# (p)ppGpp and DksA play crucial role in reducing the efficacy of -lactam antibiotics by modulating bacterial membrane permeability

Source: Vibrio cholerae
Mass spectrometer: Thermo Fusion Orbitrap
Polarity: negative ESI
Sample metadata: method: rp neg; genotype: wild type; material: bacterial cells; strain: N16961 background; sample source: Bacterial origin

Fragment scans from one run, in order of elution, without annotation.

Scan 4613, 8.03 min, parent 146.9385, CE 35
61.9881 999

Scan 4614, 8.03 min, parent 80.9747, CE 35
56.4275 941
66.4845 960
78.2716 999

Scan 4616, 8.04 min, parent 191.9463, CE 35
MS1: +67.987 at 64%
61.9881 999
70.8787 84
101.0699 93
102.9486 116
142.0372 91
146.0439 84
163.9513 87

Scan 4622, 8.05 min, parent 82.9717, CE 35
52.2272 826
57.6354 859
60.3254 916
71.7686 999
73.3349 885
73.8067 917
74.5975 774
77.6314 818

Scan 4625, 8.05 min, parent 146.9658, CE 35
61.9881 999

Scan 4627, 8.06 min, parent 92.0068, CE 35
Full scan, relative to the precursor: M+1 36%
51.1327 884
51.5115 816
51.6582 883
51.9453 931
52.8611 789
54.1928 965
57.5045 874
60.7886 992
61.3640 906
63.1674 817
64.5906 999
67.3844 916

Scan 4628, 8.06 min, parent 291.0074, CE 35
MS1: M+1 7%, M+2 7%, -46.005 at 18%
51.9882 46
61.9880 121
92.9954 85
116.9954 416
151.0879 53
154.9603 53
166.9923 735
182.9872 79
186.9986 999
207.0050 416
227.0113 103

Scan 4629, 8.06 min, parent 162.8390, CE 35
59.2857 244
70.5400 268
81.5015 271
112.2738 228
112.5967 250
118.9921 744
129.3040 265
139.3913 260
144.1939 224
162.8387 999

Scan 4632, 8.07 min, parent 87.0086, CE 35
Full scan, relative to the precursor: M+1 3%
51.3051 694
51.7612 705
57.7594 793
60.0803 828
61.7343 833
62.8697 768
69.3419 723
70.3351 999
71.3011 677
72.1690 823
72.6816 723
73.8048 734
83.9497 735

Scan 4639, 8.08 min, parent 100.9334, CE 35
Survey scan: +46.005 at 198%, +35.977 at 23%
51.7119 871
52.2908 941
64.3902 936
78.6816 934
81.7064 999

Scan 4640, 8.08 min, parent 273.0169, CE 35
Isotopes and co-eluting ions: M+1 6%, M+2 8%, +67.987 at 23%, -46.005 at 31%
61.9880 677
92.9953 484
128.9956 409
129.8647 280
142.9921 391
149.0016 533
149.9799 428
149.9866 364
150.0008 295
169.0080 999

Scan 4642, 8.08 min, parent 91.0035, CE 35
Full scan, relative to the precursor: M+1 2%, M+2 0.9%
58.6887 889
67.6129 947
85.7219 999

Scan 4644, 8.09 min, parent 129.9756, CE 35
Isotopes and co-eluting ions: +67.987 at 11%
61.9881 999

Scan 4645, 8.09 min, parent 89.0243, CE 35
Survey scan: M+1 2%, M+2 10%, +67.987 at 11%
56.4726 121
59.0135 164
59.6160 148
69.3478 124
70.3162 118
79.0326 134
89.0242 999

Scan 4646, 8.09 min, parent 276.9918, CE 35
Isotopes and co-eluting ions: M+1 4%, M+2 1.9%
59.0272 20
61.9880 36
110.1197 19
137.0257 23
157.2039 22
162.9986 28
192.9892 999
212.9960 46
217.0606 20

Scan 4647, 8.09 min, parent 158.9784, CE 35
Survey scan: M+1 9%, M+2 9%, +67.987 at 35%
68.9953 199
102.9884 999
120.8984 72
130.9835 485

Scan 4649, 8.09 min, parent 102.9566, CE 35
50.4674 786
59.0153 830
59.2260 999
81.7108 850
95.7315 934

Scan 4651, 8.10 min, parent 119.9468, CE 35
54.8948 48
61.9881 999
74.0463 45
99.9475 49
114.0927 58

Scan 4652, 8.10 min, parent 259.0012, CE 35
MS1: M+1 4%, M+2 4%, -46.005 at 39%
58.9585 199
61.9880 186
94.0542 67
102.9485 999
123.0898 57
139.1529 62
146.9384 683
154.9924 705
174.9986 365

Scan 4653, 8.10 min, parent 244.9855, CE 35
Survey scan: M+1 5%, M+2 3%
54.9025 58
61.9880 123
68.9953 149
99.8780 68
130.0118 62
149.8320 74
180.9892 999
204.9891 181

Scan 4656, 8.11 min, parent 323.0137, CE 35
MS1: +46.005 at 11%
53.9568 125
61.9879 642
62.9854 132
78.8857 137
102.9564 258
114.8573 150
119.9465 566
141.8607 159
154.1346 176
155.9202 141
178.9925 906
198.9985 999
219.0045 481

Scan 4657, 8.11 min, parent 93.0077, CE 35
56.4862 888
66.4141 807
70.8506 881
71.7579 757
72.9442 999
77.1779 840
85.9504 992
91.2090 812

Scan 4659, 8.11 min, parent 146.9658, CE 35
61.9881 999

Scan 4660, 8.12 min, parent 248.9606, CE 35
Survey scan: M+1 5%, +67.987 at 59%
56.0163 45
80.8809 42
92.9195 214
95.0185 39
96.0432 43
112.9853 999
136.9094 89
156.9037 49
196.0363 43
220.1778 43

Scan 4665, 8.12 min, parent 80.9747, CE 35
50.2032 893
55.1087 818
56.5013 876
60.3864 999

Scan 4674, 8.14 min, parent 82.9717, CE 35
50.5404 999
52.2666 857
54.8956 898
56.1389 929
64.5304 942
65.9251 826
71.6904 706
77.7447 824
78.1572 780

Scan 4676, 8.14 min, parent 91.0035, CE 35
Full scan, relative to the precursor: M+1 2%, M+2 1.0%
53.4330 807
59.9935 767
61.3892 965
61.5807 957
62.3136 999
65.4999 821
82.9967 966

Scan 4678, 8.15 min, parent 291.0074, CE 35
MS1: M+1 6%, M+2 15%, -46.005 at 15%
61.9880 103
63.9539 38
67.0260 42
100.9329 42
116.9955 332
130.9922 71
145.9883 49
152.0842 49
166.9922 563
186.9985 999
207.0048 277
227.0116 43
237.0770 42
246.8646 45

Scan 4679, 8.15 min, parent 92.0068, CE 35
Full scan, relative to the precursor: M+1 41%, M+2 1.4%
65.4056 999
77.0591 897
77.5192 895
80.7288 878

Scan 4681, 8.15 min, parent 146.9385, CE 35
61.9881 999

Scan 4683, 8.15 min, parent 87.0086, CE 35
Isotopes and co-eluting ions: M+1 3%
56.1466 815
56.8421 999
61.1314 843
62.7319 901
76.6447 953
82.7369 861
83.3767 891

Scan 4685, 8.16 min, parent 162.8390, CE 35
55.8945 267
57.9340 266
83.0399 299
118.9921 521
119.1449 291
129.9214 374
134.0649 342
162.8387 999

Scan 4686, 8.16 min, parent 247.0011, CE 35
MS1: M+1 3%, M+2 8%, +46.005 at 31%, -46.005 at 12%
68.9954 407
77.9142 197
92.9954 999
93.0219 200
94.0934 196
94.9945 720
113.0017 233
119.9731 179
122.9587 193
168.2069 207
176.9978 856

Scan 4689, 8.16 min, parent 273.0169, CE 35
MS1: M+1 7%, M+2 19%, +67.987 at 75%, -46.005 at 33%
61.9880 989
73.9085 312
92.9052 307
92.9953 314
137.0239 999
149.0893 315
169.0080 819

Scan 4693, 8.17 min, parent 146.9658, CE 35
61.9881 999

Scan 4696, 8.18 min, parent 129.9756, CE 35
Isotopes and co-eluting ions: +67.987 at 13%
50.2548 10
51.5804 11
51.8241 11
55.2800 11
57.3985 10
61.9881 999
62.5185 12
65.3950 10
89.0023 12
92.4205 14
110.7845 10
126.1717 11

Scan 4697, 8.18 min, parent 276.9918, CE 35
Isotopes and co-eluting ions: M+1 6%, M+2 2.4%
53.0073 21
61.9506 20
61.9880 28
88.0419 20
101.9664 19
126.8914 22
128.0688 18
192.9891 999
193.9926 27
212.9953 98
272.6967 23

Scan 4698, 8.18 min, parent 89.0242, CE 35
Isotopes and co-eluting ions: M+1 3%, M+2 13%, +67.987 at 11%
53.3490 129
54.6996 124
63.3832 119
66.0531 137
89.0241 999

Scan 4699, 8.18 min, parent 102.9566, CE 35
52.4452 836
56.6899 751
60.4513 825
76.4036 870
83.2883 999
92.0424 890

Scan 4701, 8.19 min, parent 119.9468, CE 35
61.9881 999
63.9512 48
100.8705 56
109.9791 48
114.1516 52

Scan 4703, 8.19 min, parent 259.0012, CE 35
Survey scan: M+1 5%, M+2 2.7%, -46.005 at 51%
51.9320 49
58.9586 155
61.0884 47
61.9881 124
102.9485 999
146.9382 615
154.9923 659
174.9984 297
195.0048 53
198.9819 143

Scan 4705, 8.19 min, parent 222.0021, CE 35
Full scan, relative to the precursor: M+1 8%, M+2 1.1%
57.9506 40
61.9882 192
85.9070 35
88.9692 52
93.0343 885
101.1326 36
101.9407 278
103.0630 33
137.0242 999
145.9304 62

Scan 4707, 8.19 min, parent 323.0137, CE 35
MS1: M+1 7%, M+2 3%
61.9879 321
102.9565 105
119.9465 186
122.8804 86
126.0852 80
178.9923 999
192.9896 116
198.9986 855
214.8770 76
219.0045 360
238.9956 76
239.0106 175
257.8365 79
270.8320 73

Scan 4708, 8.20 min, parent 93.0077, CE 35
56.8807 756
59.7064 744
61.8351 999
70.6019 671
76.7131 681
77.0205 720
80.2900 656
85.4735 699

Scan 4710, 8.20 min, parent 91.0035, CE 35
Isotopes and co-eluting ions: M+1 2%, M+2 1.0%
64.5186 924
64.8435 943
65.4357 999

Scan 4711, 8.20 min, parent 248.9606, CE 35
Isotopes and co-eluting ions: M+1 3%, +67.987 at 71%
92.9196 150
112.9854 999
136.9095 104
154.9452 41

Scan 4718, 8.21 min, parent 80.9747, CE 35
74.1118 999
75.5103 958

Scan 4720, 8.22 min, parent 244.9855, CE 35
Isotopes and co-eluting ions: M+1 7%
61.9880 146
68.9953 126
101.9395 94
151.1850 92
180.9891 999
201.0661 79
204.9891 272
224.9949 104

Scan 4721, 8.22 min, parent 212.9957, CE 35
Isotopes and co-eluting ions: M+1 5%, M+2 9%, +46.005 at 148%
80.0557 233
136.9551 243
192.9892 999
193.0982 258

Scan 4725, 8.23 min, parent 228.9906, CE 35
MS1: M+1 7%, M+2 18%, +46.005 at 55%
51.0294 124
51.9152 141
68.9955 841
72.1053 143
92.9276 424
92.9955 943
112.9852 999
142.9924 304
149.9804 178
149.9871 212
150.0022 190
150.0093 158
162.1513 153

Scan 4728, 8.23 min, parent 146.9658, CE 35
61.9881 999

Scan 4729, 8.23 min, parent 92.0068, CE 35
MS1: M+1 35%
51.7223 948
51.9349 851
52.7181 924
56.0480 884
58.4014 933
60.3721 832
61.2486 895
77.0045 999

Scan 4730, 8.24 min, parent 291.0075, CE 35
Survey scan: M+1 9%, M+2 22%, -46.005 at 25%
56.9524 50
61.9880 128
80.0987 43
92.9951 80
116.9955 298
152.0652 60
166.9923 622
186.9986 999
207.0047 336
227.0112 63

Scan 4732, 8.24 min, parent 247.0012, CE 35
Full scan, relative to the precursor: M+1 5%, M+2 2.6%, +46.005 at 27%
68.9954 374
92.9954 999
94.9946 705
112.9854 273
113.0016 222
141.8405 171
176.9980 929

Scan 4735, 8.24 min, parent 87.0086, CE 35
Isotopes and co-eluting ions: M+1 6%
54.0158 763
63.9948 719
65.0760 739
68.0859 749
87.0083 999

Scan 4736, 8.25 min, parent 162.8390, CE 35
54.9549 297
61.9880 382
65.0879 250
118.9922 541
162.8387 999

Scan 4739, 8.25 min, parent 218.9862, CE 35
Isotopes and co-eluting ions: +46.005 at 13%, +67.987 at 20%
75.2968 299
90.2585 300
93.0095 368
99.6395 328
104.7421 312
142.4516 333
154.9470 882
167.5266 347
218.9865 999

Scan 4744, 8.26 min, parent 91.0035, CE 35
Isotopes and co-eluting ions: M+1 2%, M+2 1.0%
50.0950 920
56.1866 959
72.4208 908
78.8323 999

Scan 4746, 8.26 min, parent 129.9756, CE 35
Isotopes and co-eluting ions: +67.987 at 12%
61.9505 10
61.9881 999
121.8342 11

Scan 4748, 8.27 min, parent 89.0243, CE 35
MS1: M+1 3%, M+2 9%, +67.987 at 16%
51.4206 157
69.1637 122
76.3492 144
89.0241 999

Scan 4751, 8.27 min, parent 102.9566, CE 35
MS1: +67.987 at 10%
57.3037 924
58.0672 817
58.3353 865
59.1752 967
67.9759 901
82.4361 869
90.2370 999

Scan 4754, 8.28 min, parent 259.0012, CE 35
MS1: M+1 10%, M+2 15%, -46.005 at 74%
54.9246 67
58.9586 229
61.9879 98
102.9485 999
146.9383 476
154.9922 741
170.0776 65
174.9987 321
220.8030 68

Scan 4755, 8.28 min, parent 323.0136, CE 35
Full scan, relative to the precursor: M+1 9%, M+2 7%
61.9881 425
67.9429 95
69.9168 84
96.9319 89
100.9800 91
102.9564 106
119.9466 404
178.9923 999
192.9894 127
198.9987 883
219.0052 516

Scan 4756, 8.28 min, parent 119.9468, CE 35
59.2001 44
61.9881 999
83.4475 53
90.5007 47
104.8895 51
115.1885 46

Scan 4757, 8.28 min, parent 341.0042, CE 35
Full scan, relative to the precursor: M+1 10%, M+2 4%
60.9382 48
61.9880 200
79.8853 41
81.0331 49
146.9652 62
166.9922 65
216.9891 999
236.9954 368
263.9819 57
336.1547 49

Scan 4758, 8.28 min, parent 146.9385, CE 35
61.9881 999

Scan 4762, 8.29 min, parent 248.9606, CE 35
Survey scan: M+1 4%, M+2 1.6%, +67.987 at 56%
61.9878 43
64.0603 37
91.0901 41
92.9194 173
112.9853 999
125.8994 38
130.0936 39
136.9095 94
143.0569 40
144.9905 59
164.9969 53
246.2248 37

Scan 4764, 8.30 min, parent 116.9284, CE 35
60.0721 63
71.0383 77
73.0291 275
88.9364 80
99.9256 999
99.9605 73
116.9282 911

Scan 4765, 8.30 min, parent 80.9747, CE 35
53.0800 949
58.9923 860
68.0702 999

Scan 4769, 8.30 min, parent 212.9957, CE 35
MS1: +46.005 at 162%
59.9317 195
61.9881 226
66.9569 227
87.9342 185
118.9546 183
153.8393 202
168.0712 200
168.9894 185
192.9893 999

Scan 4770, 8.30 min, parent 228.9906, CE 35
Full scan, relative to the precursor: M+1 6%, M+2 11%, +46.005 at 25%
56.9861 72
62.0554 80
68.9953 307
92.9277 138
92.9955 999
112.9854 571
131.8857 70
132.9810 124
142.9921 280
171.9626 69
180.9898 83
182.9881 89
208.9841 218

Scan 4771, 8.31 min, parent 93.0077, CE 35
54.9167 801
56.5162 815
58.5419 856
61.8715 805
64.5460 956
68.2097 893
68.3869 829
69.8907 961
83.2367 829
83.2825 999

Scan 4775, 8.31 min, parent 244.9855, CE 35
51.0035 126
61.9880 128
68.0802 108
101.0692 106
115.0478 108
144.9673 112
170.9710 147
180.9891 999
184.1717 119
195.1578 131
204.9894 821
224.9954 141

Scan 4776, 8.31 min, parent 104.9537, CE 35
52.0208 707
52.0802 784
69.8624 837
77.7222 819
90.4055 826
91.4367 999
96.4967 914
100.7661 801
100.9487 827

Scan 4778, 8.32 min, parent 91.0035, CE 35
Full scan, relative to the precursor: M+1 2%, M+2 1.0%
51.2106 699
57.5316 776
58.0487 743
59.9045 999
63.1977 778
88.3019 722

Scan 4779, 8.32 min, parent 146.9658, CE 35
61.9881 999

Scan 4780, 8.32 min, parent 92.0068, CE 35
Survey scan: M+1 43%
51.9565 964
54.8530 823
61.8529 782
73.4922 999

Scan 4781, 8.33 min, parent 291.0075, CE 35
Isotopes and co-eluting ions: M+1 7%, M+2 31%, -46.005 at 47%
61.9880 62
75.9795 48
82.8935 50
92.9954 72
116.9953 310
117.1535 61
138.8434 49
166.9923 552
176.9193 50
182.9874 60
186.9986 999
207.0045 291
210.9823 62

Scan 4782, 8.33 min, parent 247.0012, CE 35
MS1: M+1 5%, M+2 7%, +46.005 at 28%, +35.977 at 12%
56.9428 74
68.9955 373
81.0584 70
82.9020 68
88.0872 71
92.9954 999
94.9946 175
112.9851 269
113.0017 380
150.9538 92
176.9978 612

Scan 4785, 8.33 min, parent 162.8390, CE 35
61.9879 414
66.9215 244
118.9920 769
135.0446 291
136.0182 321
162.8385 999

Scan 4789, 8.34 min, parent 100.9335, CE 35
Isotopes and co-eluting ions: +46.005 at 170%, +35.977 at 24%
63.0343 999
85.1364 919

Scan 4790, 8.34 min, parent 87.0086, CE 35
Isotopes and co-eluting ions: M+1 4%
52.0438 742
54.8925 801
60.0106 799
87.0084 999

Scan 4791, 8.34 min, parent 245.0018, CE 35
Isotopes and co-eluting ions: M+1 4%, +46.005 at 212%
61.9880 210
124.8531 112
126.1636 110
180.9891 999
204.9895 646
209.0794 195
224.9955 121

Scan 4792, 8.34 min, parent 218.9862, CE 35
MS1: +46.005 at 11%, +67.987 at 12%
67.9874 552
142.9926 592
154.9469 999
218.9874 851

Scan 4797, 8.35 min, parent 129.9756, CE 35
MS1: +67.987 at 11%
61.9881 999
79.0886 13

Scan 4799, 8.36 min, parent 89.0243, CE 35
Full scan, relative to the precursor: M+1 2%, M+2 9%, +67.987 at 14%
55.6340 120
61.7685 120
76.0168 117
89.0241 999

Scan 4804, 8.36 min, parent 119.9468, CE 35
57.0113 55
57.2205 46
57.2237 53
59.6004 49
61.9881 999
72.4093 50
100.3038 56

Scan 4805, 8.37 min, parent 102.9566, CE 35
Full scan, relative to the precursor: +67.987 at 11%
51.5498 999
52.3326 936
53.0713 854
59.7887 932
66.3373 922
66.6187 833
72.1905 966
72.8608 862
76.5929 830
97.1854 828

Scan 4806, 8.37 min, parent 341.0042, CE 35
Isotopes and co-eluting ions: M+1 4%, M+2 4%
57.9415 32
58.0175 36
61.9879 110
101.9938 35
111.8542 45
135.9869 40
166.9921 114
186.8652 40
216.9891 999
232.9841 43
236.9955 470
257.0023 110

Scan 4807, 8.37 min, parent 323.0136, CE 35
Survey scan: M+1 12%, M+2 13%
61.9880 433
74.0732 95
119.9466 310
176.9693 97
178.9924 999
192.9891 204
198.9985 937
219.0049 476
239.0117 129
257.8257 96

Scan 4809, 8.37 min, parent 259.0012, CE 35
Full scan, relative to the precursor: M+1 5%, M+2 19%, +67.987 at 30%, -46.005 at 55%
58.9585 177
60.0836 57
61.9880 109
102.9485 999
103.1236 60
146.9383 583
154.9921 552
174.9984 253
201.0270 68
